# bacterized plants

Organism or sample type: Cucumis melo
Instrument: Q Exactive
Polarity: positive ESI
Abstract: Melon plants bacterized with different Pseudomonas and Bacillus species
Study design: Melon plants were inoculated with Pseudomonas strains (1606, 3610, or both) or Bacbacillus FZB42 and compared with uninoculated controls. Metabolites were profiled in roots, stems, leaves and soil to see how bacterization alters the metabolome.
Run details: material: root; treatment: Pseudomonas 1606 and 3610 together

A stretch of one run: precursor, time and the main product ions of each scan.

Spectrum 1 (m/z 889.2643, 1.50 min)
383.0651 100
295.0330 50
277.0232 48
107.0493 29
219.0179 28
237.0282 21
193.0025 15
441.1072 11
459.0801 6
487.1112 6

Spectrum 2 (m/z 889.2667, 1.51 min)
383.0655 100
295.0337 44
277.0233 44
107.0494 30
219.0178 29
237.0284 18
193.0018 17
459.0788 17
441.1066 11
487.1138 10

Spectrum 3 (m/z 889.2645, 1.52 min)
383.0659 100
277.0234 47
219.0180 33
295.0339 32
107.0491 21
193.0021 18
237.0278 13
459.0811 12
441.1074 12
487.1136 8

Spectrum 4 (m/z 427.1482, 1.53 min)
107.0493 100
157.0474 64
427.1479 60
108.0526 42
159.0519 23
158.0508 22
185.0421 13
109.0548 12
311.0989 10
321.1050 9

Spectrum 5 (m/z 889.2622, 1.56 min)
383.0653 100
277.0229 42
295.0337 36
219.0179 34
107.0492 22
441.1107 15
193.0020 15
237.0286 14
459.0780 8
487.1151 8

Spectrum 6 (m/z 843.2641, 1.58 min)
383.0652 100
277.0233 52
295.0328 42
219.0181 35
459.0833 34
107.0491 30
193.0020 16
237.0285 8
239.0232 6
201.0075 6

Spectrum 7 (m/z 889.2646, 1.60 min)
383.0657 100
295.0338 44
277.0227 42
219.0181 30
107.0493 22
441.1070 15
193.0020 15
237.0284 12
459.0819 9
487.1127 9

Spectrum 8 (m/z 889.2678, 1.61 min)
383.0652 100
277.0230 52
295.0345 43
107.0492 34
219.0180 28
237.0288 25
487.1127 17
193.0020 9
441.1053 8
459.0804 6

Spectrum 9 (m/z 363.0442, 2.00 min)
353.0596 100
363.0442 42
335.0479 32
208.0397 27
226.0500 6

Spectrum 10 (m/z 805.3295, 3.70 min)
237.0280 100
219.0175 97
759.3275 93
717.3169 82
745.3110 68
699.3109 33
341.0917 30
213.0431 24
537.2538 21
415.1788 20

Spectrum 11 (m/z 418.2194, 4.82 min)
119.0856 100
120.0889 85
121.0923 31
135.0804 5
136.0840 5
91.0542 5

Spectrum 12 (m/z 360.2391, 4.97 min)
149.0599 100
150.0632 67
105.0335 21
115.0754 14
106.0369 11
315.1972 5

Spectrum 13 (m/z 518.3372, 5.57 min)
375.1722 100
319.1093 44
431.2346 42
487.2976 27
263.0468 22
518.3395 8

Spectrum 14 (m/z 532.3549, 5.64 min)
375.1723 100
319.1095 43
431.2350 36
213.0758 32
263.0465 24
532.3547 20
487.2971 20
185.0811 8
139.0755 7
167.0706 6

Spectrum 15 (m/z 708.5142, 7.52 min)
495.2662 100
439.2036 52
551.3287 49
607.3915 46
663.4536 31
383.1415 24
327.0783 11
596.4730 5
134.9818 5

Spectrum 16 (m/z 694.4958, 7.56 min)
495.2661 100
439.2034 63
551.3284 50
607.3918 50
663.4549 35
383.1413 33
327.0778 15

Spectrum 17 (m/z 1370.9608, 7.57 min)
495.2665 100
663.4548 84
607.3918 60
551.3289 57
439.2032 39
383.1410 16
708.5121 6

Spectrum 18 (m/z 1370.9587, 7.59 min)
495.2662 100
663.4547 67
439.2041 59
607.3914 53
551.3289 44
383.1407 27
327.0778 6

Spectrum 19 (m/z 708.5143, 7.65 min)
495.2658 100
439.2035 58
551.3284 47
607.3912 44
663.4534 28
383.1416 27
327.0771 14
596.4731 7
134.9819 6
